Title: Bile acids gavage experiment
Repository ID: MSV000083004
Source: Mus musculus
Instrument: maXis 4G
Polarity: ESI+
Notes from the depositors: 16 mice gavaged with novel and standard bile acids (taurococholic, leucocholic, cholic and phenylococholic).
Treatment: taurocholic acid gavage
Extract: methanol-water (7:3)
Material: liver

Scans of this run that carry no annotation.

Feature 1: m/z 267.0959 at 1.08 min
137.0489 (999), 120.0489 (254), 92.0563 (130), 110.0345 (60), 95.0563 (60), 174.9884 (55), 107.0538 (52), 121.0542 (52), 167.0921 (50), 105.0759 (46), 135.0704 (44), 119.0477 (43), 110.0634 (43), 124.0521 (40)

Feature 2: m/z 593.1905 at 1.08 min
137.0487 (999), 310.1322 (237), 307.0597 (175), 175.0240 (146), 115.0414 (108), 138.0574 (105), 293.1185 (87), 162.0583 (81), 235.1133 (73), 133.0478 (67), 287.1058 (67), 91.0326 (63), 95.0248 (63), 244.0954 (62), 245.0643 (62), 166.0874 (59), 454.1579 (59), 444.1360 (58), 311.1264 (57), 288.0584 (55)

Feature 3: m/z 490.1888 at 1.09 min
310.1267 (999), 264.1224 (748), 292.1164 (708), 166.0878 (331), 178.0873 (316), 132.0835 (311), 120.0843 (295), 244.0952 (206), 311.1315 (172), 127.0407 (127), 293.1200 (115), 265.1253 (104), 246.1122 (90), 91.0593 (89), 198.0939 (89), 161.0700 (86), 85.0344 (84), 97.0322 (68), 162.0888 (67), 202.0873 (58), 245.1024 (56), 145.0541 (55)

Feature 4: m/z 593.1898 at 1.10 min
137.0503 (999), 310.1357 (192), 235.0177 (107), 292.1232 (105), 138.0482 (76), 130.0775 (66), 567.0851 (58), 143.0337 (57), 189.1260 (54), 282.0930 (54), 175.0235 (53), 444.1625 (50), 445.1555 (50), 251.0907 (49)

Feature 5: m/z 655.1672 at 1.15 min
310.1303 (999), 292.1241 (234), 328.1328 (226), 231.0457 (215), 130.0559 (173), 311.1348 (154), 166.0885 (148), 136.0671 (135), 235.0163 (131), 264.1227 (123), 580.1184 (112), 211.0184 (110), 293.1240 (108), 364.0634 (104), 177.0371 (103), 298.1053 (99), 472.1784 (98), 242.0811 (94), 355.0654 (80), 232.0448 (77), 526.1437 (77), 184.0595 (76)

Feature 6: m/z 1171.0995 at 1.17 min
250.0937 (999), 251.0928 (118), 136.0650 (116)

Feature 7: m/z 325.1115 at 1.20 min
132.0852 (999), 264.1227 (821), 120.0835 (727), 130.0681 (575), 105.0741 (564), 246.1100 (458), 292.1188 (345), 144.0850 (340), 103.0593 (339), 198.0925 (310), 129.0722 (221), 156.0828 (212), 161.0687 (180), 117.0620 (173), 143.0766 (153), 134.0991 (152), 112.0417 (144), 184.0793 (138), 216.1109 (125), 131.0502 (109), 186.0913 (109), 128.0636 (106)

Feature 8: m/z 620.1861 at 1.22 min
540.0092 (999), 558.0133 (500), 477.9885 (448), 393.9747 (297), 475.9948 (252), 455.9854 (245), 331.9509 (189), 289.9434 (172), 413.9736 (166), 269.9372 (165), 457.9892 (153), 415.9713 (137), 478.9854 (110), 351.9592 (102), 541.0078 (93), 267.9407 (91), 245.9366 (75), 349.9697 (71), 276.1397 (69), 287.9433 (68), 332.9560 (68), 134.0317 (67)

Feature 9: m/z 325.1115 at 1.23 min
132.0835 (999), 120.0842 (724), 130.0674 (495), 264.1207 (459), 112.0442 (408), 105.0742 (345), 292.1173 (235), 103.0585 (234), 162.0950 (211), 246.1115 (189), 198.0927 (184), 161.0706 (173), 144.0846 (171), 91.0592 (150), 131.0585 (144), 158.0998 (143), 143.0603 (137), 186.0899 (135), 174.0946 (124), 143.0898 (124), 156.0869 (124), 115.0562 (118)

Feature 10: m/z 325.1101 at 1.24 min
120.0840 (999), 132.0839 (931), 103.0589 (520), 264.1182 (488), 130.0666 (448), 105.0735 (310), 162.0958 (290), 292.1191 (254), 97.0323 (253), 246.1094 (249), 144.0821 (230), 198.0923 (222), 91.0599 (218), 112.0439 (210), 134.0984 (145), 133.0695 (141), 143.0622 (135), 156.0798 (133), 150.0923 (130), 178.0861 (125), 228.1059 (123), 174.0905 (119)

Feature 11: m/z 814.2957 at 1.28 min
310.1255 (999), 472.1787 (297), 311.1276 (221), 473.1756 (135), 634.2396 (92), 244.0936 (85), 264.1231 (85), 166.0870 (81), 797.2912 (66), 328.1610 (51), 350.1308 (50), 178.0892 (49), 179.0480 (46), 282.1110 (44), 115.0449 (44), 97.0316 (43), 454.1653 (42), 796.3163 (42), 420.0895 (42), 550.1851 (42), 292.1064 (41)

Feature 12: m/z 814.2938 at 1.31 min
310.1281 (999), 472.1786 (337), 311.1285 (212), 473.1776 (132), 292.1196 (116), 166.0864 (93), 328.1389 (62), 264.1129 (45)

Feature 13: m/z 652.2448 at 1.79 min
310.1259 (999), 292.1161 (361), 152.0584 (173), 120.0824 (146), 166.0927 (134), 472.1791 (134), 264.1217 (126), 244.0946 (124), 622.0196 (91), 454.1805 (87), 127.0423 (73), 241.0827 (67), 185.0620 (65), 145.0521 (64), 634.2292 (64), 468.7740 (62), 293.1212 (61), 311.1246 (61), 257.0511 (57), 294.1327 (56), 426.1736 (52), 327.1825 (51)

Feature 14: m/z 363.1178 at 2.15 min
170.0714 (999), 241.0738 (519), 242.0775 (157), 130.0584 (72), 171.0839 (68), 136.0550 (60), 188.0646 (51), 194.0219 (50), 188.0347 (43), 216.0419 (40)

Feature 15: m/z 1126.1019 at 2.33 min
205.0968 (999), 188.0717 (774), 922.0115 (266), 189.0768 (130), 206.0988 (119), 923.0096 (66)

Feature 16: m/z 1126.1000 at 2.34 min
205.0974 (999), 188.0718 (789), 189.0734 (129), 206.0989 (120), 922.0188 (98)

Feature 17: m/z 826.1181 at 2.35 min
622.0326 (999), 188.0725 (361), 205.0981 (270), 623.0311 (104), 146.0621 (59), 624.0319 (42)

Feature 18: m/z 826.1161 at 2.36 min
622.0281 (999), 188.0719 (824), 623.0345 (121), 205.0961 (88), 206.1046 (75), 189.0714 (70)

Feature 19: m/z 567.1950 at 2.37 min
313.1376 (999), 314.1402 (457), 180.0854 (180), 194.1055 (142), 331.1477 (120), 177.0292 (91), 137.0792 (79), 130.1093 (71), 188.0749 (67), 129.1075 (66), 177.0711 (65), 136.0606 (64), 243.1115 (64), 149.0828 (63), 332.1589 (63), 169.0590 (62), 230.1160 (62), 285.1436 (61), 245.0265 (59), 116.0737 (58), 195.0500 (58), 311.8142 (58)

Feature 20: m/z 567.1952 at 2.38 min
313.1396 (999), 180.0912 (277), 314.1404 (196), 331.1465 (129), 194.1001 (100), 286.1544 (77), 199.1070 (68), 188.0681 (65), 134.0527 (58), 315.1376 (58), 182.0724 (56), 243.0395 (54), 475.0814 (54), 169.0595 (51), 120.0491 (51), 116.0725 (50), 358.2090 (48), 262.1396 (46), 136.0483 (45), 179.1119 (44), 182.1384 (44), 239.0432 (44)

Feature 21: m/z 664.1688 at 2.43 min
437.1503 (999), 566.1939 (909), 293.0981 (370), 567.1951 (254), 438.1526 (206), 177.0345 (173), 664.1678 (150), 439.1497 (127), 568.1922 (125), 535.1243 (119), 231.0437 (111), 259.1104 (109), 548.1802 (99), 184.0991 (90), 325.0984 (80), 261.1258 (72), 503.1594 (61), 294.1020 (59), 491.1621 (57), 306.0741 (55), 335.0831 (54), 288.0652 (46)

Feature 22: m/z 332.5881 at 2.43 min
261.1252 (999), 184.1000 (411), 130.0532 (392), 292.0917 (369), 142.0886 (294), 213.0750 (263), 84.0485 (232), 293.0993 (204), 177.0348 (197), 213.1199 (187), 291.0822 (166), 157.1064 (150), 243.0436 (137), 243.1156 (137), 155.0822 (133), 175.0559 (124), 262.1264 (123), 99.0606 (115), 228.1467 (109), 204.0478 (98), 105.9803 (94), 294.0961 (90)

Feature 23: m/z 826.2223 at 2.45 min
535.1279 (999), 503.1610 (772), 622.0286 (461), 437.1505 (397), 772.1907 (392), 238.0710 (361), 188.0700 (331), 826.2140 (320), 808.2140 (308), 274.0880 (274), 536.1295 (260), 256.0793 (215), 357.0889 (210), 742.1837 (209), 505.1602 (183), 630.2249 (151), 664.1781 (150), 773.2076 (140), 259.1120 (132), 504.1474 (127), 205.0928 (126), 710.2379 (121)

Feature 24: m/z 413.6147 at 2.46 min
261.1255 (999), 142.0508 (966), 238.0703 (863), 208.0571 (807), 334.1218 (782), 259.1093 (757), 271.1754 (755), 243.0432 (682), 293.0995 (659), 292.0884 (502), 175.1175 (492), 158.0959 (459), 335.0820 (448), 127.0408 (392), 184.0998 (380), 227.1365 (328), 162.0547 (309), 226.0628 (307), 294.0833 (302), 130.0900 (290), 291.0832 (288), 199.1094 (286)

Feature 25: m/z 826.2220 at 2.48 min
535.1238 (999), 503.1594 (974), 437.1526 (677), 274.0922 (409), 772.1923 (405), 622.0301 (357), 504.1645 (348), 808.2094 (340), 238.0706 (335), 826.2205 (316), 742.1735 (279), 536.1317 (247), 357.0887 (243), 256.0811 (229), 664.1700 (183), 259.1143 (176), 773.1960 (162), 630.2279 (149), 537.1281 (147), 188.0717 (143), 600.2124 (140), 438.1535 (131)

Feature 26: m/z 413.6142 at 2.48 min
261.1269 (999), 208.0617 (926), 243.0441 (839), 130.0541 (648), 293.0959 (448), 238.0673 (404), 292.0872 (383), 97.0355 (378), 127.0449 (309), 334.1067 (287), 294.0945 (273), 142.0532 (268), 291.0786 (241), 177.0343 (239), 184.0971 (230), 209.0627 (228), 335.0790 (216), 209.0080 (210), 192.0686 (209), 252.0862 (208), 85.0343 (199), 260.1169 (195)

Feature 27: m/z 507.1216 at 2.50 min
136.0647 (999), 348.0688 (206), 440.1820 (138), 185.0905 (75), 137.0548 (51), 437.0803 (50), 205.0936 (40)

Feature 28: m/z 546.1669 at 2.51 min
252.0723 (999), 253.0750 (138), 188.0643 (135), 136.0627 (132), 192.0501 (97), 162.0809 (80), 145.0518 (70), 173.0932 (68), 254.1043 (62), 234.0625 (61), 226.1584 (49), 241.1375 (46), 206.0684 (43), 319.1604 (42), 511.1855 (42), 203.1099 (40)

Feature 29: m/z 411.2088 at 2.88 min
136.0665 (999), 162.0457 (784), 352.1394 (170), 110.0762 (139), 84.0842 (91), 116.0771 (89), 141.0576 (79), 165.0637 (75), 137.0672 (73), 88.0446 (70), 134.1040 (69), 85.0569 (68), 127.0939 (68), 130.0743 (66), 324.1483 (64), 185.0654 (63), 226.1117 (62), 281.0909 (60), 96.0549 (58), 325.1399 (58), 174.0756 (57), 306.1308 (57)

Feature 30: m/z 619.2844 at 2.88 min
540.0059 (999), 477.9895 (471), 415.9793 (280), 199.1154 (220), 455.9895 (219), 558.0190 (189), 475.9886 (162), 393.9688 (149), 331.9489 (141), 129.1076 (133), 290.9309 (120), 228.1217 (117), 197.0983 (112), 271.9637 (112), 187.1049 (108), 213.1290 (108), 164.1116 (99), 127.0518 (96), 218.0959 (96), 99.0990 (95), 136.0732 (93), 309.9513 (93)

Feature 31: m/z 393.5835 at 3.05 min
136.0639 (999), 243.0886 (116), 341.1230 (108), 359.1340 (87), 232.0845 (68), 159.0971 (49), 244.0867 (45), 137.0699 (40)

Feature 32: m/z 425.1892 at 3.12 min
264.1220 (999), 341.1513 (278), 116.0755 (241), 132.0845 (236), 120.0846 (220), 389.1740 (198), 198.0965 (160), 246.1119 (128), 162.0929 (111), 136.0627 (108), 144.0826 (104), 91.0582 (87), 265.1239 (85), 263.1382 (78), 200.1087 (74), 228.1038 (69), 247.1175 (68), 171.0806 (66), 204.1046 (66), 282.1313 (64), 230.1156 (61), 138.0711 (59)

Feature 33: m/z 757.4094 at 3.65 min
383.2279 (999), 284.1567 (903), 185.0933 (208), 256.1607 (186), 384.2341 (175), 496.3157 (130), 244.0937 (119), 342.1945 (113), 285.1656 (86), 213.1585 (75), 243.1358 (68), 474.2562 (63), 375.1876 (60), 257.1736 (57), 497.3273 (55), 229.1537 (54), 227.0696 (54), 376.1971 (52), 133.0596 (52), 136.0630 (49), 383.1699 (48), 215.0807 (47)

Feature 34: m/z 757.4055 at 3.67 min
284.1624 (999), 383.2290 (935), 285.1625 (270), 256.1630 (267), 496.3199 (220), 384.2311 (123), 497.3200 (100), 213.1595 (100), 375.1815 (99), 185.0885 (80), 342.2053 (79), 243.1355 (73), 262.1023 (62), 474.2552 (56), 201.1280 (48), 625.3577 (44)

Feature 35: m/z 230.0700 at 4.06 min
105.0380 (999), 149.0619 (892), 106.0434 (175), 150.0717 (96), 142.0715 (54), 107.0437 (49), 159.0300 (44), 105.0743 (42), 114.9677 (41)

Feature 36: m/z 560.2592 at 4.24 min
560.2622 (999), 516.1890 (63), 209.0597 (59), 535.2101 (58), 130.1071 (56), 217.1449 (56), 173.1270 (55), 175.0507 (55), 518.2236 (54), 163.1170 (53), 121.0898 (50), 99.0654 (49)

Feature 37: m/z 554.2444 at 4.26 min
554.2475 (999), 536.2271 (600), 148.0058 (209), 518.2117 (179), 520.2921 (137), 502.2566 (111), 519.2260 (110), 537.2451 (96), 338.2520 (85), 159.1153 (83), 480.2824 (78), 520.2542 (75), 534.1865 (72), 147.1279 (71), 462.2874 (71), 302.1423 (70), 284.1634 (69), 81.0749 (68), 223.1192 (66), 126.1004 (63), 538.2376 (62), 187.1443 (60)

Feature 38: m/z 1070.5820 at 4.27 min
538.2804 (999), 539.2784 (331), 480.2763 (319), 560.2585 (148), 168.0663 (98), 498.2911 (96), 518.3116 (88), 520.2685 (87), 1053.5906 (83), 482.2870 (79), 462.2529 (76), 517.3098 (75), 540.2848 (72), 516.2991 (70), 200.1156 (68), 481.2713 (61), 482.2574 (60), 533.3220 (58), 543.3206 (57), 392.2571 (55), 518.2169 (55), 1055.5953 (55)

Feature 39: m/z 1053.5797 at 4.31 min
538.2868 (999), 480.2540 (289), 539.2731 (285), 480.2832 (272), 1053.5820 (222), 481.2730 (206), 516.2722 (193), 517.2877 (135), 534.3373 (101), 520.2783 (90), 521.2416 (89), 533.3516 (87), 498.3037 (78), 462.2730 (75), 502.2693 (71), 1050.5404 (71), 362.1788 (69), 503.2296 (67), 1033.6187 (67), 499.2712 (67), 310.1687 (64), 186.0750 (60)

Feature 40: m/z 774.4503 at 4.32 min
480.2742 (999), 481.2783 (240), 462.2656 (143), 482.2754 (101), 498.2950 (90), 499.2870 (65), 516.2939 (64), 517.2991 (54), 500.2879 (48), 483.2779 (45), 463.2609 (44)

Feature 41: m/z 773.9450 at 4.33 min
480.2747 (999), 481.2818 (315), 498.2799 (220), 462.2670 (174), 499.2924 (87), 482.2660 (77), 516.2990 (68), 463.2722 (66)

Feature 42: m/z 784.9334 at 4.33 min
480.2754 (999), 481.2772 (379), 538.2791 (306), 516.2902 (210), 498.2858 (205), 462.2598 (163), 539.2813 (131), 482.2684 (119), 499.2858 (94), 517.2904 (82), 533.3217 (62), 500.2867 (43), 518.3074 (42)

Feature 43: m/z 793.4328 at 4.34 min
480.2732 (999), 538.2802 (694), 481.2730 (445), 498.2852 (250), 462.2718 (204), 482.2685 (177), 539.2737 (133), 533.3201 (121), 516.3052 (106), 126.0200 (104), 499.2778 (85), 540.2686 (74), 517.2960 (70), 104.0598 (68), 260.1027 (63), 518.2057 (62), 463.2581 (57), 111.0613 (56), 518.3048 (56), 483.2587 (54), 355.2453 (53), 376.1812 (46)

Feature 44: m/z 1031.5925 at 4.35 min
480.2801 (999), 481.2844 (290), 462.2728 (227), 498.2891 (220), 482.2833 (86), 463.2730 (76), 499.2955 (72), 516.3030 (66), 126.0260 (42)

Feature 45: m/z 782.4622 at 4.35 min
480.2719 (999), 498.2843 (312), 481.2769 (270), 538.2789 (240), 462.2632 (213), 516.2979 (199), 517.2965 (87), 499.2853 (75), 533.3256 (73), 539.2799 (47), 482.2680 (45), 463.2686 (41)

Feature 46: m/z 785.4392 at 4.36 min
480.2739 (999), 481.2775 (355), 498.2852 (311), 538.2803 (251), 462.2617 (209), 516.2912 (139), 499.2908 (111), 463.2691 (110), 482.2721 (75), 540.2800 (64), 539.2839 (60), 500.2808 (50), 517.2991 (47)

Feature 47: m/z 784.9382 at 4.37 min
480.2726 (999), 481.2781 (445), 538.2737 (432), 498.2869 (351), 516.2994 (219), 462.2600 (181), 539.2779 (167), 482.2769 (157), 463.2645 (114), 483.2758 (102), 499.2864 (96), 533.3236 (84), 126.0255 (65), 520.2672 (51), 496.2669 (50), 500.2877 (50), 517.2952 (46), 337.2421 (41)

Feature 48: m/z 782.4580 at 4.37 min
480.2736 (999), 538.2695 (324), 516.2975 (289), 481.2773 (235), 462.2607 (194), 498.2890 (141), 126.0276 (120), 482.2729 (102), 499.2800 (100), 533.3193 (65), 496.2738 (59), 539.2786 (55), 517.2990 (49), 514.2845 (48), 480.2184 (46), 518.3232 (45)

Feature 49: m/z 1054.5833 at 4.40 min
538.2834 (999), 539.2798 (355), 480.2760 (136), 540.2745 (121), 481.2794 (90), 536.2646 (87), 498.2884 (73), 462.2577 (58), 204.0844 (58), 921.9877 (54), 541.2667 (47), 482.2703 (45), 520.2696 (45), 517.3029 (42)

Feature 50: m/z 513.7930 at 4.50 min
126.0251 (999), 335.2357 (315), 337.2498 (307), 159.1190 (181), 208.0620 (169), 147.1193 (147), 161.1353 (140), 201.1615 (135), 355.2598 (135), 317.2245 (130), 185.1334 (124), 225.1631 (117), 175.1474 (116), 462.2689 (109), 143.0912 (98), 177.1279 (94), 199.1492 (93), 175.1124 (91), 371.2555 (88), 145.1030 (87), 307.2375 (87), 213.1640 (87)

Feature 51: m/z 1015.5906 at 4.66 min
462.2650 (999), 480.2779 (760), 498.2866 (744), 463.2736 (283), 481.2805 (264), 516.2943 (262), 499.2903 (254), 464.2812 (145), 500.2856 (107), 337.2488 (104), 517.3001 (86), 482.2831 (69), 1015.5862 (56), 463.2306 (53), 483.2770 (52), 465.2600 (46), 518.2969 (40)

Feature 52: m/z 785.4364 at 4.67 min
538.2780 (999), 462.2643 (649), 480.2749 (550), 498.2874 (525), 539.2839 (390), 516.3068 (220), 463.2699 (182), 464.2754 (165), 540.2742 (133), 499.2932 (123), 481.2961 (86), 517.3066 (85), 533.3185 (58), 520.2629 (53), 482.2780 (53), 395.2542 (50), 522.2917 (47), 541.2722 (46), 521.2758 (42), 518.2863 (41), 500.2852 (40)

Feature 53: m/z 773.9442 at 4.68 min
462.2633 (999), 498.2846 (611), 480.2754 (579), 516.2964 (369), 463.2653 (293), 481.2777 (188), 499.2882 (182), 517.2998 (107), 337.2499 (101), 464.2627 (86), 500.2858 (70), 482.2739 (69)

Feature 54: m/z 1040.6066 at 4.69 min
1031.5920 (999), 1032.5945 (809), 516.3017 (624), 498.2885 (420), 533.3270 (378), 1033.5771 (343), 480.2738 (270), 462.2675 (237), 517.2975 (226), 538.2786 (225), 1037.5754 (184), 499.2670 (146), 534.3398 (115), 1016.6064 (87), 539.2800 (85), 481.2814 (85), 518.2987 (85), 534.3188 (85), 1034.5864 (74), 463.2662 (73), 519.2964 (67), 1036.7408 (63)

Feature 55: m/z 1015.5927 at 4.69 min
462.2661 (999), 480.2710 (868), 498.2895 (736), 463.2715 (504), 516.2982 (368), 499.2895 (203), 481.2810 (175), 337.2429 (165), 464.2698 (129), 517.3065 (115), 482.2780 (103), 518.3068 (66), 465.2834 (63), 482.3156 (63), 538.2711 (56), 500.2679 (50), 462.1992 (48)

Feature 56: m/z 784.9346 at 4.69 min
538.2750 (999), 462.2647 (580), 480.2743 (558), 498.2871 (472), 516.2927 (373), 539.2764 (233), 481.2720 (193), 463.2588 (179), 540.2831 (161), 517.2980 (140), 499.2850 (135), 464.2659 (121), 500.2913 (96), 483.2799 (90), 337.2448 (87), 499.2453 (84), 521.2706 (69), 520.2663 (57), 465.2818 (53), 533.3187 (53), 413.2624 (52), 538.2162 (42)

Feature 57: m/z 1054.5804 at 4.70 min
538.2783 (999), 462.2676 (380), 498.2847 (358), 480.2768 (283), 539.2785 (245), 516.2980 (225), 499.2907 (182), 481.2804 (162), 517.3011 (116), 1031.5959 (115), 463.2671 (108), 518.2960 (104), 533.3256 (100), 1054.5901 (86), 1032.5876 (76), 1033.6023 (69), 540.2791 (67), 520.2706 (66), 534.3256 (62), 500.2852 (59), 413.2663 (55), 482.2822 (52)

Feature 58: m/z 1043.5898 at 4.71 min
1031.5872 (999), 533.3235 (733), 516.2930 (643), 1032.5883 (442), 498.2836 (418), 480.2780 (280), 538.2775 (235), 1033.5930 (192), 517.3064 (155), 534.3311 (138), 1034.5928 (98), 539.2794 (97), 535.3278 (95), 462.2764 (85), 1035.6038 (85), 1015.6001 (82), 499.2896 (77), 337.2581 (57), 463.2567 (55), 533.2632 (46), 500.2932 (44), 538.1848 (42)

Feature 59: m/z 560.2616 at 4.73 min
560.2631 (999), 558.2386 (140), 462.2611 (121), 524.2448 (105), 126.0302 (69), 523.2589 (69), 337.2586 (67), 554.2098 (67), 555.2437 (62), 463.2750 (60), 231.0759 (58), 275.1258 (58), 496.2699 (57), 542.3106 (56), 248.0973 (53), 208.0721 (50), 398.2260 (47), 185.0826 (46), 557.2604 (46)

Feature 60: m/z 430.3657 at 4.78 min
430.3656 (999), 412.3582 (97), 260.2011 (92), 187.1508 (62), 123.1173 (60), 202.1310 (58), 208.2007 (39), 117.0735 (38), 98.9883 (37), 121.0664 (36), 186.1404 (36), 234.0388 (36), 123.0789 (34), 145.1030 (34), 119.0860 (33), 248.2295 (33), 84.0814 (31)

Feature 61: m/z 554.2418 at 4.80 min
554.2452 (999), 148.0073 (352), 413.2650 (297), 484.2454 (148), 536.2382 (143), 520.2715 (128), 538.2878 (126), 502.2633 (125), 414.2650 (79), 485.2591 (77), 539.2850 (68), 518.2162 (66), 395.2484 (62), 378.2457 (62), 184.0723 (49), 503.2707 (46), 462.2717 (45), 337.2423 (36), 415.2651 (34), 309.2538 (34), 522.2755 (33), 516.1882 (32)

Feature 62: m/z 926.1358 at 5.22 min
922.0105 (999), 923.0159 (500), 120.0834 (272), 129.1077 (139), 924.0142 (136), 522.2861 (100), 159.0909 (93), 217.1334 (88), 279.1702 (83), 344.1916 (80), 245.1283 (76), 445.2428 (69), 345.1924 (64), 226.1166 (53), 498.2772 (53), 218.1279 (52), 270.1090 (48), 298.1283 (44), 135.0036 (42), 280.1706 (42), 249.1175 (41)

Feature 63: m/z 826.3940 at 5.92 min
361.2702 (999), 362.2730 (299), 448.1134 (262), 430.1109 (248), 220.0354 (215), 412.0956 (172), 350.1420 (158), 286.0669 (133), 790.3724 (133), 352.0842 (100), 368.1529 (92), 152.0709 (92), 203.1800 (82), 488.1119 (80), 268.0580 (76), 580.3157 (76), 314.1102 (73), 359.2464 (71), 310.0593 (68), 382.0920 (67), 470.1013 (66), 430.0552 (60)
